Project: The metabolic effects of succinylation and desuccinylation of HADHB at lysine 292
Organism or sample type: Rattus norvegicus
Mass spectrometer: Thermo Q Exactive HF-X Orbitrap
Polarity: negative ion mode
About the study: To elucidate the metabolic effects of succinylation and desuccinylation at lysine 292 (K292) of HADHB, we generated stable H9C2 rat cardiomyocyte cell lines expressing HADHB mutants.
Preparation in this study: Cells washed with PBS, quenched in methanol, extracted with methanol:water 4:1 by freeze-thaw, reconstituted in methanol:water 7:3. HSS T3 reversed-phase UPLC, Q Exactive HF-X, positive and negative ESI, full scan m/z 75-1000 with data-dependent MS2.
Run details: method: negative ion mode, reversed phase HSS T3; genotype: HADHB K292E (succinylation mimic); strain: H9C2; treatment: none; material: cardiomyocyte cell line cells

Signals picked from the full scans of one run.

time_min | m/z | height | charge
2.68 | 273.0547 | 1.3e6 | -
2.68 | 359.0779 | 9.4e5 | -
2.68 | 544.8862 | 6.4e5 | -
2.68 | 136.0393 | 4.6e5 | -
2.70 | 577.2784 | 3.9e6 | 1
2.70 | 124.0394 | 1.1e6 | -
2.70 | 309.0313 | 8.2e5 | -
2.70 | 166.0503 | 6.5e5 | -
2.70 | 613.2581 | 6.5e5 | -
2.70 | 344.1817 | 5.9e5 | -
2.70 | 184.0609 | 4.5e5 | -
2.71 | 316.1880 | 2.0e6 | -
2.71 | 242.0793 | 6.0e5 | -
2.71 | 94.9798 | 4.6e5 | -
2.72 | 272.4412 | 5.1e5 | -
2.73 | 404.0555 | 1.8e6 | -
2.73 | 110.0235 | 7.9e5 | -
2.75 | 188.0922 | 1.6e6 | -
2.75 | 219.1072 | 1.1e6 | -
2.75 | 129.0657 | 7.5e5 | -
2.76 | 300.1932 | 1.6e6 | -
2.76 | 793.2998 | 1.6e6 | 1
2.76 | 138.0551 | 1.2e6 | -
2.77 | 403.5546 | 5.5e6 | 1
2.77 | 385.1534 | 3.4e6 | 2
2.77 | 218.1030 | 2.1e6 | -
2.77 | 385.1279 | 9.4e5 | -
2.77 | 422.1059 | 8.0e5 | -
2.77 | 655.4123 | 4.8e5 | -
2.77 | 349.1511 | 4.5e5 | -
2.80 | 314.9786 | 4.6e5 | -
2.81 | 860.3974 | 1.8e6 | 1
2.81 | 520.2545 | 5.9e5 | -
2.81 | 399.5680 | 4.9e5 | -
2.82 | 454.5717 | 1.2e6 | -
2.82 | 490.2336 | 5.5e5 | -
2.82 | 779.4045 | 5.2e5 | -
2.82 | 576.9138 | 4.6e5 | -
2.83 | 252.1009 | 1.4e6 | 1
2.83 | 196.0102 | 1.1e6 | -
2.83 | 273.1275 | 9.4e5 | -
2.85 | 638.4227 | 1.6e6 | 1
2.85 | 387.2235 | 8.7e5 | -
2.85 | 208.9824 | 6.9e5 | -
2.85 | 280.9796 | 6.5e5 | -
2.85 | 282.9565 | 6.1e5 | -
2.85 | 422.1591 | 5.7e5 | -
2.85 | 385.2066 | 5.4e5 | -
2.86 | 157.0500 | 4.3e6 | 1
2.86 | 404.1480 | 3.6e6 | 1
2.86 | 832.4591 | 6.3e5 | -
2.86 | 184.8856 | 5.9e5 | -
2.86 | 199.0713 | 5.3e5 | -
2.86 | 361.1635 | 4.6e5 | -
2.86 | 342.5660 | 4.5e5 | -
2.87 | 137.0234 | 3.6e6 | 1
2.87 | 106.0397 | 3.5e6 | -
2.87 | 96.9770 | 9.1e5 | -
2.87 | 107.0241 | 6.0e5 | -
2.87 | 91.0280 | 5.5e5 | -
2.87 | 94.0286 | 5.0e5 | -
2.88 | 243.1707 | 2.0e6 | -
2.88 | 848.4401 | 9.0e5 | -
2.88 | 93.0336 | 6.5e5 | -
2.90 | 847.9505 | 1.0e6 | -
2.90 | 201.0763 | 1.0e6 | -
2.90 | 188.0378 | 7.3e5 | -
2.90 | 370.5806 | 7.1e5 | -
2.90 | 657.2807 | 5.5e5 | -
2.90 | 426.1307 | 4.8e5 | -
2.91 | 368.1044 | 7.5e5 | -
2.92 | 468.2804 | 2.3e6 | 1
2.92 | 352.1312 | 9.2e5 | -
2.92 | 742.1697 | 5.6e5 | -
2.92 | 423.1990 | 4.5e5 | -
2.96 | 178.0506 | 5.4e6 | -
2.96 | 838.9703 | 1.3e6 | 2
2.96 | 755.4221 | 8.3e5 | -
2.96 | 539.1291 | 5.8e5 | -
2.97 | 159.0650 | 4.7e6 | 1
2.97 | 260.0959 | 3.2e6 | 1
2.97 | 604.3567 | 2.0e6 | 2
2.97 | 182.1183 | 8.8e5 | -
2.97 | 851.4456 | 6.3e5 | -
2.97 | 759.3490 | 5.9e5 | -
2.97 | 157.0128 | 5.9e5 | -
2.97 | 810.4719 | 5.2e5 | -
2.97 | 282.0785 | 5.2e5 | -
2.97 | 494.2364 | 4.7e5 | -
2.97 | 226.1074 | 4.5e5 | -
2.98 | 141.0549 | 1.0e6 | -
2.98 | 197.8075 | 4.8e5 | -
3.00 | 210.0761 | 5.4e5 | -
3.01 | 429.2339 | 1.5e6 | 1
3.01 | 405.1888 | 1.1e6 | -
3.01 | 188.0742 | 4.8e5 | -
3.02 | 94.9241 | 4.6e6 | -
3.02 | 109.0285 | 1.1e6 | -
3.02 | 417.2134 | 9.6e5 | -
3.02 | 415.2199 | 6.4e5 | -
3.02 | 290.1164 | 5.7e5 | -
3.02 | 708.3596 | 5.3e5 | -
3.02 | 141.0288 | 4.7e5 | -
3.03 | 464.2276 | 1.1e6 | -
3.03 | 253.0921 | 5.6e5 | -
3.03 | 428.2505 | 5.2e5 | -
3.05 | 252.0878 | 1.2e6 | -
3.05 | 984.3862 | 8.8e5 | -
3.05 | 192.9578 | 6.3e5 | -
3.05 | 127.0004 | 4.5e5 | -
3.05 | 115.0582 | 4.5e5 | -
3.06 | 145.0861 | 3.4e6 | -
3.06 | 413.2415 | 5.2e5 | -
3.06 | 276.8840 | 5.0e5 | -
3.06 | 227.0915 | 4.7e5 | -
3.06 | 186.1127 | 4.5e5 | -
3.07 | 491.6887 | 1.7e6 | 2
3.07 | 570.2765 | 9.4e5 | -
3.10 | 225.0072 | 2.2e6 | -
3.10 | 208.9300 | 1.1e6 | -
3.10 | 278.9939 | 9.1e5 | -
3.10 | 108.0444 | 6.5e5 | -
3.10 | 167.0342 | 5.5e5 | -
3.11 | 163.0392 | 1.0e6 | -
3.11 | 131.0158 | 4.6e5 | -
3.11 | 100.0393 | 4.5e5 | -
3.12 | 612.2731 | 2.6e6 | 2
3.12 | 282.9669 | 6.1e5 | -
3.14 | 611.8378 | 1.1e6 | 2
3.14 | 688.4192 | 9.8e5 | 1
3.14 | 138.1337 | 4.6e5 | -
3.14 | 323.0280 | 4.5e5 | -
3.15 | 232.9745 | 2.8e6 | -
3.15 | 99.0439 | 1.6e6 | -
3.15 | 408.1761 | 6.6e5 | -
3.15 | 215.1287 | 6.0e5 | -
3.15 | 286.5218 | 4.9e5 | -
3.16 | 874.4117 | 7.1e5 | -
3.16 | 387.2236 | 6.2e5 | -
3.16 | 236.0952 | 5.8e5 | -
3.16 | 79.9564 | 5.2e5 | -
3.16 | 153.0547 | 5.1e5 | -
3.16 | 840.4185 | 4.9e5 | -
3.17 | 473.2587 | 1.9e6 | 1
3.17 | 760.9238 | 4.6e5 | -
3.19 | 158.0810 | 2.1e6 | -
3.19 | 449.2150 | 9.9e5 | -
3.19 | 289.0272 | 7.9e5 | -
3.19 | 313.0734 | 6.9e5 | -
3.19 | 351.0270 | 6.0e5 | -
3.19 | 555.3153 | 4.8e5 | -
3.20 | 600.8154 | 8.6e5 | 2
3.20 | 423.1710 | 6.5e5 | -
3.20 | 687.3449 | 6.4e5 | -
3.20 | 817.9040 | 5.7e5 | 2
3.20 | 88.9869 | 5.4e5 | -
3.20 | 566.2637 | 5.2e5 | -
3.20 | 291.0252 | 4.6e5 | -
3.21 | 277.1548 | 1.3e6 | -
3.24 | 673.3702 | 1.5e6 | 2
3.24 | 534.2110 | 7.8e5 | -
3.24 | 490.1844 | 7.2e5 | -
3.24 | 441.2342 | 5.0e5 | -
3.24 | 548.1919 | 4.5e5 | -
3.25 | 449.6558 | 5.6e5 | -
3.25 | 314.1722 | 4.6e5 | -
3.26 | 333.1114 | 4.1e6 | 1
3.26 | 577.2918 | 1.2e6 | -
3.26 | 369.0884 | 5.3e5 | -
3.26 | 900.3156 | 4.6e5 | -
3.27 | 479.1963 | 3.2e6 | 1
3.27 | 878.3391 | 2.6e6 | 1
3.27 | 149.0235 | 1.3e6 | -
3.27 | 96.9624 | 6.0e5 | -
3.29 | 118.0397 | 2.4e6 | -
3.29 | 517.2865 | 1.6e6 | -
3.29 | 139.0753 | 4.8e5 | -
3.30 | 231.0807 | 5.6e6 | -
3.30 | 740.8922 | 1.7e6 | 2
3.30 | 493.2395 | 8.4e5 | -
3.30 | 85.0649 | 7.5e5 | -
3.30 | 705.3736 | 7.0e5 | 2
3.30 | 210.9285 | 5.1e5 | -
3.30 | 267.0570 | 4.8e5 | -
3.31 | 94.9241 | 4.1e6 | -
3.31 | 192.0657 | 1.8e6 | 1
3.31 | 197.0924 | 1.3e6 | -
3.31 | 593.2753 | 1.1e6 | 2
3.31 | 277.0169 | 1.1e6 | -
3.31 | 215.0917 | 7.3e5 | -
3.31 | 189.0290 | 6.9e5 | -
3.31 | 380.1595 | 6.5e5 | -
3.31 | 289.0852 | 6.3e5 | -
3.32 | 185.0813 | 2.5e6 | -
3.32 | 784.1462 | 1.4e6 | 1
3.32 | 213.0741 | 1.3e6 | -
3.32 | 338.0475 | 7.0e5 | -
3.34 | 125.0234 | 2.3e6 | -
3.34 | 526.7870 | 1.0e6 | 2
3.34 | 780.4108 | 9.0e5 | 2
